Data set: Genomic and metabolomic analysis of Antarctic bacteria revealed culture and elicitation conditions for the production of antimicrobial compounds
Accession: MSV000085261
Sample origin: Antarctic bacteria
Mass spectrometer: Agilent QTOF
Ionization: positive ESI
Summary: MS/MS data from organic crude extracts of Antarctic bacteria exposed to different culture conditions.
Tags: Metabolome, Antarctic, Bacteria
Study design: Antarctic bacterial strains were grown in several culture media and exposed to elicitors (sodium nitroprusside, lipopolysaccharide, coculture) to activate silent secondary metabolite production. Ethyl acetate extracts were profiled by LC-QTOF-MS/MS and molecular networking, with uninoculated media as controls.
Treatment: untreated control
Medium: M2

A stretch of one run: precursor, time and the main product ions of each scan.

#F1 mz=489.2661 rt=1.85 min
67.040 (6);
69.057 (5);
143.007 (8);
155.060 (4);
291.050 (4);
302.142 (11);
303.133 (7);
325.180 (10);
357.174 (100);
358.172 (12)

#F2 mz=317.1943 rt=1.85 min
55.007 (69);
55.043 (100);
57.022 (25);
69.059 (83);
77.025 (10);
79.042 (11);
81.021 (12);
142.016 (13);
219.063 (11);
248.089 (17)

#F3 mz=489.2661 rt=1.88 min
274.062 (4);
283.019 (3);
319.090 (5);
329.163 (7);
357.177 (9);
358.180 (7);
419.197 (6);
446.836 (3);
474.990 (6);
489.263 (100)

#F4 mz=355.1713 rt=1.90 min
103.010 (4);
109.021 (5);
183.097 (4);
195.060 (48);
223.088 (3);
251.115 (3);
269.132 (69);
270.134 (9);
293.197 (3);
355.169 (100)

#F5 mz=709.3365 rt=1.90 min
140.060 (7);
242.117 (13);
355.162 (12);
356.163 (4);
377.151 (100);
378.148 (26);
379.163 (8);
382.191 (4);
411.214 (4);
709.337 (70)

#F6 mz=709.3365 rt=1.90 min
166.080 (5);
205.076 (100);
218.985 (5);
220.169 (5);
244.030 (7);
268.177 (7);
291.113 (65);
292.117 (15);
377.150 (32);
378.146 (6)

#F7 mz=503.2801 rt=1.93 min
180.051 (16);
228.088 (13);
261.043 (12);
265.038 (15);
305.093 (14);
339.162 (14);
357.142 (100);
358.141 (39);
407.106 (15);
420.051 (14)

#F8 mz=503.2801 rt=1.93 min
72.038 (13);
118.999 (14);
124.025 (15);
134.008 (16);
155.016 (13);
343.121 (12);
357.137 (100);
358.138 (16);
423.118 (18);
461.224 (14)

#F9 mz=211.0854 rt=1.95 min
69.025 (23);
95.032 (12);
115.043 (18);
141.060 (7);
167.055 (34);
169.066 (79);
170.072 (25);
191.046 (13);
193.068 (100);
194.072 (16)

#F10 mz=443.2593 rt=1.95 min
69.027 (52);
83.081 (100);
149.060 (57);
156.066 (47);
161.084 (57);
220.061 (43);
313.179 (43);
339.085 (48);
364.194 (55);
385.174 (53)

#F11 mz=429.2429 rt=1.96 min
228.174 (1);
262.086 (1);
269.128 (1);
297.159 (13);
298.163 (2);
325.184 (1);
372.214 (1);
388.178 (1);
429.239 (100)

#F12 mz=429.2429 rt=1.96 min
81.025 (100);
105.060 (100);
109.093 (51);
120.035 (60);
135.070 (50);
155.058 (65);
163.087 (84);
221.059 (54);
297.162 (58);
429.237 (75)

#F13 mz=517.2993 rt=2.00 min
85.027 (3);
111.029 (2);
169.029 (5);
183.085 (12);
187.046 (11);
353.215 (13);
354.220 (4);
357.176 (100);
358.178 (22);
359.180 (6)

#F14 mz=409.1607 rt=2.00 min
72.068 (26);
86.084 (55);
99.028 (21);
115.062 (100);
184.961 (34);
218.182 (29);
221.181 (20);
227.113 (31);
294.087 (28);
321.166 (17)

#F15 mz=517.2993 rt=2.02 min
183.088 (3);
187.045 (2);
353.226 (2);
357.179 (100);
358.181 (27);
359.183 (2);
517.292 (29)

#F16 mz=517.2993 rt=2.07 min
223.116 (1);
353.217 (2);
357.183 (11);
358.187 (1);
385.215 (1);
404.056 (1);
417.192 (1);
517.296 (100)

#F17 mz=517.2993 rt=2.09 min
67.008 (14);
157.068 (13);
189.112 (5);
222.143 (4);
259.045 (6);
269.045 (4);
353.203 (6);
353.223 (9);
357.171 (100);
358.185 (7)

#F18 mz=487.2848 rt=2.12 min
153.118 (3);
317.183 (2);
327.182 (1);
348.153 (1);
353.221 (1);
388.144 (1);
445.265 (3);
453.312 (1);
484.662 (1);
487.281 (100)

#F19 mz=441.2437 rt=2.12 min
87.034 (50);
105.023 (39);
209.145 (23);
210.046 (25);
236.056 (68);
261.149 (40);
281.137 (38);
286.267 (61);
326.187 (100);
413.228 (28)

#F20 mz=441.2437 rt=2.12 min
67.046 (13);
205.176 (12);
218.068 (12);
281.127 (9);
309.156 (24);
342.155 (8);
368.212 (8);
381.219 (6);
397.044 (6);
441.237 (100)

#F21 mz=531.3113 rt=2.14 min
259.116 (3);
268.147 (3);
303.101 (3);
371.190 (3);
388.183 (3);
433.225 (2);
488.263 (2);
504.284 (2);
505.289 (2);
531.310 (100)

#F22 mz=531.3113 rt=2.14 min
84.076 (8);
183.170 (8);
321.122 (4);
345.062 (4);
347.205 (6);
357.181 (8);
371.201 (5);
505.293 (4);
506.290 (4);
531.310 (100)

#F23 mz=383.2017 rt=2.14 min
81.065 (12);
179.097 (15);
183.091 (23);
215.085 (11);
223.100 (16);
296.981 (11);
297.165 (28);
298.980 (12);
337.190 (20);
383.197 (100)

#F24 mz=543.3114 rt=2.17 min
187.051 (1);
193.981 (1);
199.052 (3);
292.211 (1);
333.861 (1);
378.152 (2);
444.226 (1);
511.220 (2);
540.318 (1);
543.313 (100)

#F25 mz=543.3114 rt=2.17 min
111.040 (15);
161.125 (21);
174.099 (22);
353.218 (16);
379.235 (19);
383.206 (70);
384.199 (33);
385.211 (18);
451.256 (27);
543.305 (100)

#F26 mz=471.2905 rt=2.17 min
55.016 (28);
91.048 (23);
111.113 (19);
179.075 (4);
183.094 (26);
311.179 (100);
312.177 (31);
313.197 (5);
329.196 (6)

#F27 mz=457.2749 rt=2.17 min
183.099 (1);
297.164 (12);
298.177 (1);
354.228 (1);
457.275 (100)

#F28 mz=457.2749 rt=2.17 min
62.978 (20);
89.056 (19);
123.079 (21);
136.993 (14);
183.097 (27);
192.064 (12);
297.161 (100);
298.168 (18);
353.223 (15);
457.268 (51)

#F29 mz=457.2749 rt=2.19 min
126.052 (3);
183.103 (4);
292.056 (3);
297.170 (18);
298.170 (2);
306.207 (2);
326.199 (1);
393.221 (1);
412.169 (3);
457.276 (100)

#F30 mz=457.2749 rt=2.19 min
57.032 (100);
57.064 (3);
158.054 (5);
263.091 (14)

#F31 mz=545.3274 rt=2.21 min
184.089 (6);
357.176 (78);
358.179 (20);
381.243 (6);
382.250 (8);
383.252 (6);
385.211 (100);
386.217 (20);
387.210 (9);
545.322 (69)

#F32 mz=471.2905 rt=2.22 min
163.098 (73);
183.087 (33);
212.079 (34);
222.130 (32);
237.079 (71);
335.170 (54);
411.201 (100);
454.330 (35);
454.352 (33);
455.328 (68)

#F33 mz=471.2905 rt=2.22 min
71.074 (30);
86.094 (49);
172.171 (34);
177.095 (46);
272.039 (29);
279.140 (49);
289.124 (27);
311.169 (100);
321.211 (46);
383.082 (26)

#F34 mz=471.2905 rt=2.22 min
55.048 (32);
69.058 (36);
83.038 (53);
89.049 (88);
90.057 (62);
91.051 (45);
133.074 (53);
171.065 (38);
211.084 (57);
269.152 (100)

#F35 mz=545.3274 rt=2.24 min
214.132 (3);
357.179 (1);
358.178 (1);
385.211 (4);
386.222 (2);
545.324 (100)

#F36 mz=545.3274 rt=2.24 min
69.029 (11);
72.074 (17);
265.216 (10);
357.183 (38);
381.251 (15);
385.208 (71);
385.263 (10);
386.214 (24);
387.212 (15);
545.321 (100)

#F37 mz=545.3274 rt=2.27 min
191.075 (6);
215.042 (4);
263.174 (8);
325.276 (4);
370.215 (6);
449.277 (8);
527.207 (5);
529.304 (6);
531.225 (8);
545.324 (100)

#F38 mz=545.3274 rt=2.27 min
133.097 (12);
164.152 (4);
187.055 (4);
221.149 (4);
279.162 (6);
305.263 (4);
385.214 (6);
386.219 (3);
529.234 (4);
545.324 (100)

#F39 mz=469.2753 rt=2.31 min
152.942 (3);
244.133 (1);
249.104 (1);
309.161 (3);
409.249 (3);
469.277 (100)

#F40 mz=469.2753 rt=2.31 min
127.050 (7);
197.074 (3);
247.112 (4);
309.161 (12);
310.170 (2);
312.183 (2);
395.238 (4);
409.260 (3);
451.253 (3);
469.277 (100)

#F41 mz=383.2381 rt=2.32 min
69.032 (3);
89.064 (2);
103.076 (2);
121.022 (2);
183.093 (4);
197.082 (3);
224.136 (2);
368.262 (7);
369.244 (2);
383.239 (100)

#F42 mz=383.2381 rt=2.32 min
155.065 (9);
163.050 (6);
187.097 (9);
197.794 (4);
223.127 (12);
253.163 (5);
284.025 (4);
326.205 (5);
340.193 (10);
383.238 (100)

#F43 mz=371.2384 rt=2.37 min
105.072 (2);
122.024 (1);
153.124 (2);
159.114 (1);
203.067 (1);
226.908 (1);
287.145 (1);
355.194 (1);
356.068 (3);
371.239 (100)

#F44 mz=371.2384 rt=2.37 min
75.027 (2);
105.033 (3);
117.037 (3);
130.036 (5);
152.118 (3);
168.210 (3);
228.142 (5);
262.257 (3);
344.222 (2);
371.238 (100)

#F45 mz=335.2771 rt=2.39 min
71.083 (30);
85.097 (35);
89.057 (100);
107.067 (9);
133.083 (18);
141.160 (9);
151.090 (7);
177.112 (16);
195.120 (41);
223.127 (7)

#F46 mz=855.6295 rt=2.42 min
537.863 (1);
719.460 (2);
771.530 (1);
819.621 (2);
855.628 (100)

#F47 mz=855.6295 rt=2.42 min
147.085 (3);
493.276 (7);
505.219 (4);
526.236 (5);
783.602 (3);
801.585 (3);
819.618 (5);
837.636 (4);
838.622 (3);
855.629 (100)

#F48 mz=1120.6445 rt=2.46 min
486.330 (1);
643.221 (2);
1007.553 (1);
1022.579 (1);
1086.645 (1);
1090.616 (1);
1116.159 (1);
1120.647 (100)

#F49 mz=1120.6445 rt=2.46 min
387.197 (1);
567.281 (1);
726.169 (1);
736.397 (1);
1007.548 (3);
1007.608 (1);
1009.561 (1);
1114.462 (1);
1115.292 (1);
1120.649 (100)

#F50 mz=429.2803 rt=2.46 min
55.020 (18);
64.973 (14);
105.066 (31);
125.028 (28);
133.101 (14);
155.094 (15);
317.947 (18);
371.277 (61);
372.280 (29);
429.282 (100)

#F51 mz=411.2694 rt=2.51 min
133.089 (1);
353.223 (1);
394.321 (4);
395.323 (1);
411.271 (100)

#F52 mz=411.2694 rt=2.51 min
57.068 (3);
146.019 (2);
183.096 (3);
199.097 (1);
251.158 (9);
252.160 (1);
256.227 (1);
353.229 (2);
354.229 (2);
411.272 (100)

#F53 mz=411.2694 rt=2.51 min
59.048 (46);
86.097 (4);
111.086 (33);
150.051 (25);
172.072 (13);
242.157 (100);
242.189 (8);
411.266 (15)

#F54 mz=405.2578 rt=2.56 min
127.038 (3);
133.095 (3);
173.132 (2);
183.097 (12);
208.078 (2);
247.169 (6);
273.176 (3);
301.213 (56);
302.215 (11);
405.260 (100)

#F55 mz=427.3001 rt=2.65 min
55.052 (46);
64.979 (100);
69.038 (25);
83.050 (5);
117.042 (29);
121.064 (37);
132.078 (34);
328.154 (52);
380.263 (29);
427.295 (42)

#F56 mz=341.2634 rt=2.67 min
125.092 (76);
157.009 (89);
171.139 (38);
250.127 (100);
302.100 (94);
326.251 (26)

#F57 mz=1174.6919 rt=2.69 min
1146.145 (1);
1160.149 (1);
1172.440 (1);
1174.695 (100)

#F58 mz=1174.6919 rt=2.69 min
216.123 (3);
566.310 (3);
898.256 (1);
1015.615 (1);
1146.900 (1);
1156.664 (1);
1168.300 (1);
1168.808 (1);
1174.696 (100)

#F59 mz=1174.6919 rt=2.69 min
133.057 (2);
363.880 (4);
477.303 (3);
615.372 (2);
679.397 (2);
815.495 (2);
990.503 (2);
1063.587 (3);
1156.664 (3);
1174.694 (100)

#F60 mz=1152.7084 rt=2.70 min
86.094 (9);
621.371 (19);
631.400 (12);
714.426 (12);
752.463 (10);
844.485 (17);
1134.706 (15);
1135.700 (13);
1136.686 (9);
1152.707 (100)
